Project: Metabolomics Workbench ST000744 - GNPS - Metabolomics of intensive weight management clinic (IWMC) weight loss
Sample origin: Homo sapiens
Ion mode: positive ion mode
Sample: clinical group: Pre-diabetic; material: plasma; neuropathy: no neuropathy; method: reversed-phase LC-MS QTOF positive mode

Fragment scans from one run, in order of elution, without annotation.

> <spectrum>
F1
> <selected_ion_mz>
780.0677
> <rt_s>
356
peak,m/z,intensidade
1,184.0730,999
2,596.4705,132
3,597.4828,62
4,720.4715,127
5,721.4724,81

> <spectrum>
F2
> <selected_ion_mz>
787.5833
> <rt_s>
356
peak,m/z,intensidade
1,184.0729,269
2,729.5934,999

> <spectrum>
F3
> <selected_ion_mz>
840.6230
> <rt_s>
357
peak,m/z,intensidade
1,184.0730,110
2,782.5729,999
3,840.6249,211

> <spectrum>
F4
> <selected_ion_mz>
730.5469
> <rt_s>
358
peak,m/z,intensidade
1,86.0973,37
2,124.9994,85
3,184.0725,999
4,185.0749,466
5,712.5854,206
6,728.2673,91

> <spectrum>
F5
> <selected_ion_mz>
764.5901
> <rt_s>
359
peak,m/z,intensidade
1,184.0735,222
2,337.2736,80
3,579.5385,53
4,623.5054,999
5,706.5409,312
6,751.5776,32

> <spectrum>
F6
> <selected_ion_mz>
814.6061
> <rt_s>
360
peak,m/z,intensidade
1,184.0727,169
2,628.5303,32
3,629.5439,173
4,756.5563,999

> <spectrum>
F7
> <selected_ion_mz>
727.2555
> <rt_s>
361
peak,m/z,intensidade
1,522.5362,31
2,544.5069,463
3,586.4900,60
4,668.5016,999

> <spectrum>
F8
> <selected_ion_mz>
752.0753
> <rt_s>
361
peak,m/z,intensidade
1,146.9800,47
2,184.0707,61
3,547.5346,31
4,568.4714,47
5,568.5098,726
6,569.5107,532
7,692.5037,999
8,693.5014,780

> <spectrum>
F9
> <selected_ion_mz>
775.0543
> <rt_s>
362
peak,m/z,intensidade
1,184.0728,47
2,522.5170,10
3,623.5023,22
4,715.4485,48
5,717.5801,72
6,775.0538,999

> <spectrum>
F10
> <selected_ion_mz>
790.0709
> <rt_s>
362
peak,m/z,intensidade
1,184.0723,144
2,731.6234,35
3,732.5533,999
4,751.5958,61

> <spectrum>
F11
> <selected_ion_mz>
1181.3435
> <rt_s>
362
peak,m/z,intensidade
1,727.5695,214
2,727.5966,149
3,728.5721,109
4,751.6001,80
5,828.5470,122
6,828.5798,103
7,829.5306,77
8,829.5599,110
9,829.5883,94
10,1181.3424,999

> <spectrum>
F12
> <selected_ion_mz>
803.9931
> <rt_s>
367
peak,m/z,intensidade
1,184.0730,999
2,185.0761,130
3,621.4894,206
4,745.4764,214
5,782.5740,746
6,783.5733,841
7,784.5793,264

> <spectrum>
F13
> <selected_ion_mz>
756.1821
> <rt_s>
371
peak,m/z,intensidade
1,184.0732,999
2,185.0763,67

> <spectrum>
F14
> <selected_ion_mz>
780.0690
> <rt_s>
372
peak,m/z,intensidade
1,184.0732,383
2,185.0752,41
3,575.5056,75
4,597.4907,242
5,721.4789,299
6,758.5728,704
7,759.5738,999
8,760.5803,454

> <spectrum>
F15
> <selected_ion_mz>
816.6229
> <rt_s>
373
peak,m/z,intensidade
1,184.0732,120
2,758.5735,999
3,816.6188,253

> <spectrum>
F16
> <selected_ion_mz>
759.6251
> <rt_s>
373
peak,m/z,intensidade
1,86.0966,49
2,124.9988,114
3,184.0716,999
4,184.8559,70
5,184.9603,62
6,185.0738,420
7,496.3389,43
8,497.3427,57
9,576.5067,34
10,757.1539,234

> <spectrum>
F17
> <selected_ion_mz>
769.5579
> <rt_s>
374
peak,m/z,intensidade
1,184.0725,242
2,575.5042,39
3,580.5404,51
4,597.4861,101
5,721.4801,147
6,758.5718,999
7,759.5761,88

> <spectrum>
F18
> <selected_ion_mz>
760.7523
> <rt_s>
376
peak,m/z,intensidade
1,86.0978,33
2,124.9999,79
3,184.0728,999
4,185.0757,591
5,186.0776,356
6,758.1531,133

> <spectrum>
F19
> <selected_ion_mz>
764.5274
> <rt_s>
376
peak,m/z,intensidade
1,579.5359,510
2,623.5046,999
3,764.5289,904

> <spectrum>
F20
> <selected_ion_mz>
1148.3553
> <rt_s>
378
peak,m/z,intensidade
1,184.0737,63
2,721.4892,74
3,758.5708,734
4,759.5693,97
5,780.5544,999
6,781.5544,113
7,808.5953,70
8,1148.3420,356

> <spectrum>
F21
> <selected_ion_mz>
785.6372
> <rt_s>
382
peak,m/z,intensidade
1,86.0977,41
2,124.9999,98
3,184.0727,999
4,184.9611,54
5,185.0752,392
6,522.3566,35
7,523.3606,42
8,783.0881,208

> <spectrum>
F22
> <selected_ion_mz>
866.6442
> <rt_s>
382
peak,m/z,intensidade
1,184.0737,104
2,808.5878,999
3,866.6361,292

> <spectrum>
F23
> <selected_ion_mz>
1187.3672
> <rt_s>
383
peak,m/z,intensidade
1,184.0735,43
2,747.5020,50
3,748.5039,46
4,781.5594,45
5,784.5901,583
6,785.5880,155
7,806.5733,999
8,807.5664,142
9,808.5739,41
10,1187.3641,372

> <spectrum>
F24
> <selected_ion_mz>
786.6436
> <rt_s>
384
peak,m/z,intensidade
1,124.9987,74
2,184.0720,999
3,185.0747,576
4,186.0765,333
5,784.0865,154

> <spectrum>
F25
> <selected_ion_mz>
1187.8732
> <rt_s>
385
peak,m/z,intensidade
1,184.0741,65
2,623.4959,37
3,747.4972,59
4,772.5859,38
5,784.5861,808
6,785.5905,370
7,806.5718,999
8,807.5721,490
9,808.5900,39
10,1187.8706,559

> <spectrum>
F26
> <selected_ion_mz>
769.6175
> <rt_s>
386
peak,m/z,intensidade
1,184.0725,235
2,185.0761,35
3,579.5353,106
4,580.5396,999
5,626.5255,34
6,627.5236,34
7,628.5288,157
8,752.5552,107

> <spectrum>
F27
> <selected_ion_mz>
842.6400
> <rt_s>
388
peak,m/z,intensidade
1,184.0732,106
2,784.5872,999
3,842.6408,209

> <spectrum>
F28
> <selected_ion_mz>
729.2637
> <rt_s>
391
peak,m/z,intensidade
1,184.0720,999
2,588.5637,69
3,727.2703,77

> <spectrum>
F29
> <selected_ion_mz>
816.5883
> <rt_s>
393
peak,m/z,intensidade
1,184.0730,148
2,550.3313,6
3,631.5643,17
4,758.5704,159
5,816.5941,999

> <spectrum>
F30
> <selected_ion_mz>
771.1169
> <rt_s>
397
peak,m/z,intensidade
1,125.0000,34
2,184.0730,999
3,185.0772,286
4,186.0781,147
5,760.5834,267
6,761.5947,51
7,762.5794,31

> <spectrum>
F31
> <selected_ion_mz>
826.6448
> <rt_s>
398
peak,m/z,intensidade
1,184.0731,130
2,768.5877,999
3,826.6426,549

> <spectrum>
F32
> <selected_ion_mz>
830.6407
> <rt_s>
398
peak,m/z,intensidade
1,184.0729,376
2,185.0794,63
3,465.3532,37
4,647.5078,93
5,760.5767,63
6,771.4873,50
7,772.5919,999

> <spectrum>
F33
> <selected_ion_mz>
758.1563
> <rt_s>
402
peak,m/z,intensidade
1,184.0730,999
2,185.0761,85

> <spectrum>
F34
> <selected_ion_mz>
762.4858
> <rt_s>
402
peak,m/z,intensidade
1,124.9996,55
2,184.0726,999
3,185.0756,554
4,186.0772,290
5,760.1599,114

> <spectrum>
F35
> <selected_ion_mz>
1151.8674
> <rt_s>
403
peak,m/z,intensidade
1,184.0732,86
2,599.5141,54
3,723.5043,83
4,760.5863,846
5,761.5875,641
6,782.5693,999
7,783.5696,563
8,1151.8696,780

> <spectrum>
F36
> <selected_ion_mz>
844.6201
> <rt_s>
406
peak,m/z,intensidade
1,184.0734,128
2,786.6031,999

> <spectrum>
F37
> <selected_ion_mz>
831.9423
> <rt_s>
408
peak,m/z,intensidade
1,146.9816,32
2,184.0717,162
3,627.5341,79
4,648.5692,154
5,649.5169,999
6,772.5698,172
7,773.5092,897
8,786.5946,47
9,810.5925,104
10,811.6113,60

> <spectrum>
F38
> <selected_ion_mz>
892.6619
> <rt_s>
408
peak,m/z,intensidade
1,184.0715,109
2,526.3388,64
3,810.5732,41
4,810.6143,52
5,834.5977,999
6,836.6080,42
7,892.6561,183

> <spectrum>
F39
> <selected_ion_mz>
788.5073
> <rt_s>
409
peak,m/z,intensidade
1,124.9994,74
2,184.0722,999
3,185.0750,561
4,186.0767,319
5,525.3701,32
6,786.0943,151

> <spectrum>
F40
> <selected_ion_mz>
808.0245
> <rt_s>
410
peak,m/z,intensidade
1,146.9801,36
2,184.0712,474
3,185.0763,37
4,603.5342,117
5,625.5136,449
6,749.5080,542
7,786.5939,766
8,787.5991,999
9,788.6068,385

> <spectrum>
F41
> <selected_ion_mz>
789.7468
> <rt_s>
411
peak,m/z,intensidade
1,124.9996,35
2,184.0729,999
3,185.0758,527
4,186.0774,405
5,187.0799,60
6,787.0911,92

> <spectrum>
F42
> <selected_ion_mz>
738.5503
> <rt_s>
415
peak,m/z,intensidade
1,203.1803,11
2,269.2263,11
3,280.3009,15
4,293.2849,15
5,361.2748,321
6,378.2768,199
7,484.2874,27
8,597.5283,111
9,720.5359,14
10,738.5465,999

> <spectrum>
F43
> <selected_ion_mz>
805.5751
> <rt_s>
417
peak,m/z,intensidade
1,184.0735,105
2,185.0758,27
3,502.3264,42
4,506.3691,51
5,603.5341,21
6,622.5491,26
7,746.5110,35
8,746.5981,25
9,747.6111,99
10,805.5845,999

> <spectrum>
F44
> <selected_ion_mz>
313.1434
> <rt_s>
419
peak,m/z,intensidade
1,91.0553,659
2,145.0954,35
3,149.0218,999
4,149.1389,35
5,205.0861,341
6,212.1268,70
7,263.2431,31
8,313.1453,543

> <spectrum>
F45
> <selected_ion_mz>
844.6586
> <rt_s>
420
peak,m/z,intensidade
1,184.0729,138
2,786.6046,999

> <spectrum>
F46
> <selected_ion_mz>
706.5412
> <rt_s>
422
peak,m/z,intensidade
1,184.0742,102
2,283.2712,40
3,361.2747,46
4,385.2646,76
5,565.5229,745
6,671.5079,26
7,689.5117,27
8,706.5457,999

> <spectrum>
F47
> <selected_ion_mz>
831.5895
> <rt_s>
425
peak,m/z,intensidade
1,184.0738,183
2,185.0768,46
3,528.3458,58
4,535.5316,56
5,553.5435,52
6,648.5605,49
7,772.5632,42
8,773.6047,61
9,773.6341,107
10,831.5962,999

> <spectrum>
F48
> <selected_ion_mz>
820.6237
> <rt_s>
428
peak,m/z,intensidade
1,184.0734,192
2,762.6042,502
3,820.6262,999

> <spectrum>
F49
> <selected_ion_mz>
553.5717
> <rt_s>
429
peak,m/z,intensidade
1,252.2693,56
2,253.2717,54
3,264.2691,533
4,265.2725,563
5,282.2803,82
6,283.2831,93
7,505.5151,58
8,517.5193,175
9,535.5294,999

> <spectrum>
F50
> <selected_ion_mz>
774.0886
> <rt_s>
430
peak,m/z,intensidade
1,184.0720,999
2,185.0766,190
3,633.5435,41
4,725.5129,96
5,726.5214,32
6,762.6001,371
7,763.6084,317
8,774.0958,123

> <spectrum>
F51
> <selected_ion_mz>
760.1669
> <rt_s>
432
peak,m/z,intensidade
1,124.9996,36
2,184.0732,999
3,185.0760,136
4,742.6281,48

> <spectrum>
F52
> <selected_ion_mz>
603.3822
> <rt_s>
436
peak,m/z,intensidade
1,88.1090,35
2,279.1173,188
3,585.5918,999

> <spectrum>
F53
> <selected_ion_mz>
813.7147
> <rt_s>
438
peak,m/z,intensidade
1,124.9998,46
2,184.0728,999
3,185.0759,478
4,186.0777,190
5,795.6669,134
6,811.0735,69

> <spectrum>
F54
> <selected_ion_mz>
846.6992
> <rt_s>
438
peak,m/z,intensidade
1,184.0725,145
2,788.6165,999

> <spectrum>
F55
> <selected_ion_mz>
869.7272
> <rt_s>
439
peak,m/z,intensidade
1,184.0729,151
2,811.6702,999
3,869.7174,228

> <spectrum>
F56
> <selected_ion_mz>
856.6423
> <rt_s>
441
peak,m/z,intensidade
1,184.0728,111
2,798.6330,115
3,856.6459,999

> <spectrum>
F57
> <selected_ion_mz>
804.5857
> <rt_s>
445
peak,m/z,intensidade
1,184.0735,999
2,361.2741,572
3,414.2680,214
4,444.3254,417
5,621.4963,260
6,663.5609,212
7,663.5908,176
8,745.4755,489
9,746.6045,951
10,786.6568,154

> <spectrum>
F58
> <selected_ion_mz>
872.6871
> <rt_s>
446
peak,m/z,intensidade
1,184.0733,107
2,814.6356,999

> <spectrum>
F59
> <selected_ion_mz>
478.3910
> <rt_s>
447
peak,m/z,intensidade
1,88.0763,55
2,88.1130,999
3,478.3943,985

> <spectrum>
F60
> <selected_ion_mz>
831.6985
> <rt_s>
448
peak,m/z,intensidade
1,184.0730,230
2,773.6542,279
3,813.6829,11
4,831.6940,999

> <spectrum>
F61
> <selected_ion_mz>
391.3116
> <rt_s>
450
peak,m/z,intensidade
1,149.0231,999
2,167.0335,123
3,279.1591,82

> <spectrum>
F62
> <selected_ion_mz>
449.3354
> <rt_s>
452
peak,m/z,intensidade
1,59.0626,501
2,162.9581,18
3,171.1567,22
4,262.2481,23
5,389.7795,22
6,410.3070,99
7,419.3133,273
8,419.3438,44
9,419.8107,41
10,449.3400,999

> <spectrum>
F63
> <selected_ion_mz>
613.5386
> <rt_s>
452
peak,m/z,intensidade
1,313.2758,109
2,314.2764,264
3,315.2791,276
4,316.2818,91
5,338.2765,125
6,339.2826,285
7,340.2927,196
8,576.5023,154
9,577.5019,88
10,578.5148,999

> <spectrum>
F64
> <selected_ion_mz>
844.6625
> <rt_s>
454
peak,m/z,intensidade
1,184.0740,108
2,661.5668,35
3,664.6282,72
4,682.6359,170
5,785.5462,217
6,786.6055,999

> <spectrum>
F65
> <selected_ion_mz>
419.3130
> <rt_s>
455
peak,m/z,intensidade
1,127.1454,87
2,149.0228,247
3,157.1035,39
4,162.9473,99
5,262.2503,153
6,293.1676,66
7,383.3439,60
8,410.3132,133
9,410.8240,31
10,419.3148,999

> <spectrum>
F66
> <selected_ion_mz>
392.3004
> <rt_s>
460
peak,m/z,intensidade
1,149.0224,999
2,150.0272,494
3,167.0353,113
4,168.0368,45
5,279.1593,48
6,280.1587,49

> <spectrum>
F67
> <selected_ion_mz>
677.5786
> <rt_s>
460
peak,m/z,intensidade
1,59.0600,344
2,579.5056,182
3,579.5428,999

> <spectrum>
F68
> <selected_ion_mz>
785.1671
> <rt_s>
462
peak,m/z,intensidade
1,184.0731,999
2,185.0757,87
3,767.6395,39

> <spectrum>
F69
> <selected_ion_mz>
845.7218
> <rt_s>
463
peak,m/z,intensidade
1,184.0737,159
2,787.6713,999
3,845.7254,199

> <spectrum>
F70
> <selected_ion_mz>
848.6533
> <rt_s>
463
peak,m/z,intensidade
1,184.0730,124
2,790.6400,169
3,848.6570,999

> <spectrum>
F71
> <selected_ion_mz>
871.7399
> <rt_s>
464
peak,m/z,intensidade
1,184.0730,139
2,813.6874,999
3,871.7394,204

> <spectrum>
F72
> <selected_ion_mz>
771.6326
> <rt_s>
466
peak,m/z,intensidade
1,184.0733,33
2,264.2693,38
3,612.6084,155
4,630.6199,526
5,710.5911,32
6,753.6339,72
7,771.6313,999

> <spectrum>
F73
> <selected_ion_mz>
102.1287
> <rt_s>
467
peak,m/z,intensidade
1,60.0469,999
2,60.0838,175
3,102.1277,669

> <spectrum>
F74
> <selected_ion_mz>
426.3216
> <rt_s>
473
peak,m/z,intensidade
1,136.9265,78
2,162.9419,193
3,180.9653,60
4,184.0715,36
5,262.2652,158
6,417.2995,54
7,417.3152,18
8,426.3190,999

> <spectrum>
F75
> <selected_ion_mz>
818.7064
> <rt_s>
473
peak,m/z,intensidade
1,184.0720,970
2,185.0752,192
3,186.0806,109
4,638.6373,96
5,656.6434,266
6,760.5856,999
7,801.6905,156
8,812.6691,63
9,813.6860,188
10,814.6827,48

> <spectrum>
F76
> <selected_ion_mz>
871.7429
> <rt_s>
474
peak,m/z,intensidade
1,184.0731,140
2,813.6857,999
3,871.7349,225

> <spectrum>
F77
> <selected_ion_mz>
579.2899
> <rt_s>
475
peak,m/z,intensidade
1,301.1414,999
2,579.2975,184

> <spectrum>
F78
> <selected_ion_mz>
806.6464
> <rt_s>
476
peak,m/z,intensidade
1,184.0724,999
2,185.0773,83
3,186.0783,119
4,387.2881,151
5,623.5034,221
6,747.4958,302
7,747.6087,103
8,747.6400,116
9,748.6199,179
10,788.7000,87

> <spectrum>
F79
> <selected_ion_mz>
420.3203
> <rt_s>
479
peak,m/z,intensidade
1,162.9463,164
2,264.2677,92
3,276.1741,50
4,313.0076,134
5,325.0245,55
6,385.3419,134
7,403.1307,61
8,403.3716,106
9,411.3057,192
10,420.3195,999

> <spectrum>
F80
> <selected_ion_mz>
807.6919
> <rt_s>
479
peak,m/z,intensidade
1,184.0734,24
2,388.3000,9
3,624.5053,14
4,624.6264,68
5,643.5233,9
6,748.4851,10
7,748.5293,9
8,748.6237,175
9,805.1395,9
10,807.6903,999

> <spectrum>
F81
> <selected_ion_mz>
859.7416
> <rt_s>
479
peak,m/z,intensidade
1,184.0726,156
2,801.6873,999
3,859.7337,244

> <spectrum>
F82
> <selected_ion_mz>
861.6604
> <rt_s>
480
peak,m/z,intensidade
1,184.0725,112
2,802.5825,32
3,802.6232,34
4,802.6799,51
5,802.7169,36
6,803.6908,999
7,823.6611,44
8,823.6960,32
9,861.6696,910

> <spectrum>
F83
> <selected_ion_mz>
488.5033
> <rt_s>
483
peak,m/z,intensidade
1,74.0956,13
2,89.0625,46
3,107.0709,265
4,275.2502,38
5,289.2810,98
6,430.3825,95
7,471.4576,33
8,471.4709,89
9,471.5002,44
10,488.5050,999

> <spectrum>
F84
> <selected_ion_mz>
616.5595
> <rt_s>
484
peak,m/z,intensidade
1,616.1580,37
2,616.1868,116
3,616.4678,163
4,616.5195,129
5,616.5427,330
6,616.5718,999
7,616.6254,42

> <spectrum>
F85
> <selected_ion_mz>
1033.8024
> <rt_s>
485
peak,m/z,intensidade
1,413.2683,290
2,642.5815,194
3,643.5292,987
4,1033.8101,999

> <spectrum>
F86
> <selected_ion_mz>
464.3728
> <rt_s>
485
peak,m/z,intensidade
1,74.0971,999
2,88.1143,49
3,171.1417,68
4,333.1549,94
5,429.3723,71
6,431.0896,143
7,447.1224,546

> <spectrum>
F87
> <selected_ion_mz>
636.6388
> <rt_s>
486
peak,m/z,intensidade
1,59.0629,61
2,264.2693,376
3,282.2789,47
4,339.2852,98
5,600.6102,56
6,601.5198,122
7,618.6221,855
8,619.5400,49
9,619.5837,38
10,636.6401,999

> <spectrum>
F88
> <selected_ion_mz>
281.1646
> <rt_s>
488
peak,m/z,intensidade
1,121.0274,47
2,123.0336,30
3,149.0219,621
4,150.0261,856
5,151.0281,999
6,205.0853,56
7,206.0881,78
8,207.0909,176
9,281.1652,265

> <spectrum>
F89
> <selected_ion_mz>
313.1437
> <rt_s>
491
peak,m/z,intensidade
1,65.0428,43
2,91.0545,751
3,149.0231,999
4,170.1156,81
5,205.0844,364
6,212.1339,97
7,239.0677,51
8,269.0385,54
9,296.2149,43
10,313.1404,596

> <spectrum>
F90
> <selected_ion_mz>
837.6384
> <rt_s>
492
peak,m/z,intensidade
1,654.6183,497
2,778.6111,999
3,835.0076,49

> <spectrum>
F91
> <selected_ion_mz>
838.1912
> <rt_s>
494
peak,m/z,intensidade
1,654.6187,441
2,655.6209,470
3,778.6102,612
4,779.6154,999
5,838.1868,143

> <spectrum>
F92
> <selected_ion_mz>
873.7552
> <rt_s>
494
peak,m/z,intensidade
1,184.0729,131
2,815.7026,999
3,873.7556,216

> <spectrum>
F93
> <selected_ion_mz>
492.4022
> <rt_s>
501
peak,m/z,intensidade
1,60.0837,30
2,102.1288,999
3,391.2814,34
4,475.2888,56
5,492.4043,891

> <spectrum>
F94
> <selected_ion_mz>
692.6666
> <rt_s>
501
peak,m/z,intensidade
1,59.0622,82
2,301.1419,66
3,302.1426,48
4,413.2672,148
5,414.2705,213
6,616.6160,22
7,675.6736,7
8,692.6691,999

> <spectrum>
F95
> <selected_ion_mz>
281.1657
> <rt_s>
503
peak,m/z,intensidade
1,121.0287,42
2,122.0312,31
3,149.0231,606
4,150.0263,762
5,151.0277,999
6,205.0832,34
7,206.0868,90
8,207.0922,185
9,281.1635,220

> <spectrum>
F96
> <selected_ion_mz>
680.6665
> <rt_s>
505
peak,m/z,intensidade
1,59.0625,146
2,264.2657,15
3,439.2050,17
4,495.2645,90
5,551.3279,97
6,604.6039,47
7,607.3904,146
8,622.6122,15
9,663.4547,470
10,680.6666,999

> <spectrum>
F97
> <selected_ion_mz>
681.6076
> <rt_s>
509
peak,m/z,intensidade
1,59.0631,146
2,495.2645,54
3,496.2733,112
4,551.3287,40
5,552.3340,129
6,605.6041,44
7,608.3953,209
8,664.4554,999

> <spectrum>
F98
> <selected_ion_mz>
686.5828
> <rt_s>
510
peak,m/z,intensidade
1,149.0227,78
2,167.0346,20
3,205.0824,23
4,279.1594,87
5,296.1849,12
6,385.3314,60
7,391.2865,214
8,651.5899,34
9,669.6161,26
10,686.5921,999

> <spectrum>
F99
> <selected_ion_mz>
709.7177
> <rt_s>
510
peak,m/z,intensidade
1,88.1130,186
2,236.2429,8
3,264.2730,6
4,586.5911,20
5,604.6002,113
6,622.6087,64
7,622.6392,13
8,692.4677,6
9,707.4716,6
10,709.7178,999

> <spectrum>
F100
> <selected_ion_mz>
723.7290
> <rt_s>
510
peak,m/z,intensidade
1,102.1271,104
2,369.3586,94
3,370.3559,100
4,495.2690,110
5,551.3177,135
6,604.6127,72
7,607.3889,306
8,663.4582,999
9,706.5063,115
10,723.7341,599

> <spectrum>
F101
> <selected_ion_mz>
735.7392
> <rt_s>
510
peak,m/z,intensidade
1,88.1124,175
2,184.0748,28
3,262.2553,35
4,264.2743,16
5,282.2827,15
6,630.6091,64
7,630.6348,59
8,648.6178,49
9,648.6377,44
10,735.7362,999

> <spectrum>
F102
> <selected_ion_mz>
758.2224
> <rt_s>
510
peak,m/z,intensidade
1,147.0654,15
2,184.0728,84
3,221.0851,30
4,281.0515,146
5,341.0187,70
6,355.0715,42
7,415.0400,42
8,429.0897,81
9,503.1104,119
10,758.2249,999

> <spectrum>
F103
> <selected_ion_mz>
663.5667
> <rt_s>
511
peak,m/z,intensidade
1,278.2820,30
2,369.3545,49
3,383.1409,69
4,439.2069,207
5,495.2652,797
6,551.3289,781
7,607.3921,999
8,645.6396,177

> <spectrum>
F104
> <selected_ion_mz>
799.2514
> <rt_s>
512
peak,m/z,intensidade
1,59.0620,57
2,149.0244,41
3,184.0726,206
4,337.2791,21
5,391.2876,91
6,392.2889,134
7,462.3667,31
8,658.6320,45
9,739.4745,20
10,799.2532,999

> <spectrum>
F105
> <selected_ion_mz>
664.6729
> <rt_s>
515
peak,m/z,intensidade
1,59.0625,62
2,278.2826,43
3,279.2870,58
4,440.2064,43
5,495.2691,60
6,496.2714,152
7,552.3351,156
8,608.3934,215
9,646.6420,345
10,664.6691,999

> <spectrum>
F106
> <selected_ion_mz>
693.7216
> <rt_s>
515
peak,m/z,intensidade
1,88.1124,214
2,302.1454,115
3,413.2650,108
4,414.2695,283
5,415.2738,187
6,579.5384,84
7,630.6170,72
8,658.5992,91
9,676.5914,86
10,693.7234,999

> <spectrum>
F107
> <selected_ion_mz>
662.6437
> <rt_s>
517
peak,m/z,intensidade
1,264.2677,77
2,278.2839,237
3,296.2982,34
4,626.6245,105
5,644.6375,999
6,662.6365,495

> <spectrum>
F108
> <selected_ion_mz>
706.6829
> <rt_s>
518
peak,m/z,intensidade
1,59.0632,51
2,184.0721,21
3,333.2769,30
4,339.2911,14
5,367.3470,17
6,385.3473,115
7,630.5987,18
8,671.5659,26
9,689.5712,14
10,706.6852,999

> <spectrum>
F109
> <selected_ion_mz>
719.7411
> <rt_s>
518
peak,m/z,intensidade
1,59.0604,104
2,88.1145,72
3,282.2857,270
4,441.3138,162
5,589.4574,125
6,618.6101,235
7,618.6326,500
8,659.6226,363
9,701.5985,136
10,719.7454,999

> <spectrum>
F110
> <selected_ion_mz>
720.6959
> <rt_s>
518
peak,m/z,intensidade
1,59.0618,53
2,88.1104,11
3,184.0711,13
4,369.3482,7
5,579.5330,175
6,619.6071,8
7,644.6411,10
8,660.6323,15
9,703.5814,11
10,720.6998,999

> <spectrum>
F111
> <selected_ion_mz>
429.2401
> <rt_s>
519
peak,m/z,intensidade
1,149.0957,39
2,149.1009,33
3,163.1142,41
4,165.0919,353
5,175.1129,35
6,191.1119,78
7,233.1556,73
8,317.2483,38
9,383.3332,42
10,429.2434,999

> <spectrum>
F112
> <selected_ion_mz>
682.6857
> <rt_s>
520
peak,m/z,intensidade
1,59.0626,74
2,369.3511,51
3,496.2656,52
4,497.2768,66
5,553.3360,93
6,608.3917,33
7,609.3979,181
8,664.6533,41
9,665.4626,759
10,682.6857,999

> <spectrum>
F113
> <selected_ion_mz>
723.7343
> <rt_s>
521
peak,m/z,intensidade
1,88.1122,192
2,264.2678,14
3,369.3477,20
4,370.3558,22
5,551.3307,17
6,607.3896,25
7,618.6196,140
8,636.6327,69
9,663.4559,88
10,723.7357,999

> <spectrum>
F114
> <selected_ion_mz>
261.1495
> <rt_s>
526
peak,m/z,intensidade
1,98.9753,999
2,99.9802,354
3,141.0043,230
4,158.9961,174
5,159.0362,331
6,159.9970,232
7,160.0399,158
8,200.0535,195
9,201.0667,423
10,242.9591,164

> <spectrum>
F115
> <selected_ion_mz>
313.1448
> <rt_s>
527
peak,m/z,intensidade
1,91.0555,737
2,149.0227,999
3,205.0848,285
4,210.9359,31
5,239.0729,66
6,313.1435,392

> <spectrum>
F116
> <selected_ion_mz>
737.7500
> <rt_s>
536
peak,m/z,intensidade
1,88.1127,222
2,264.2684,24
3,614.6262,9
4,632.6343,161
5,650.6486,80
6,702.5770,9
7,720.5217,9
8,737.7516,999

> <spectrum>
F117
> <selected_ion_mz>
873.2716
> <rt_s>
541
peak,m/z,intensidade
1,59.0614,41
2,184.0717,323
3,575.5088,53
4,576.5161,110
5,687.6469,50
6,786.6003,456
7,786.6300,194
8,815.6803,64
9,855.7355,48
10,873.2672,999

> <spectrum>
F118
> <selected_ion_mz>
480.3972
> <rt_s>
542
peak,m/z,intensidade
1,88.1121,983
2,89.1159,287
3,167.9910,175
4,281.0448,31
5,462.2473,145
6,462.2666,79
7,463.3539,53
8,480.3966,999
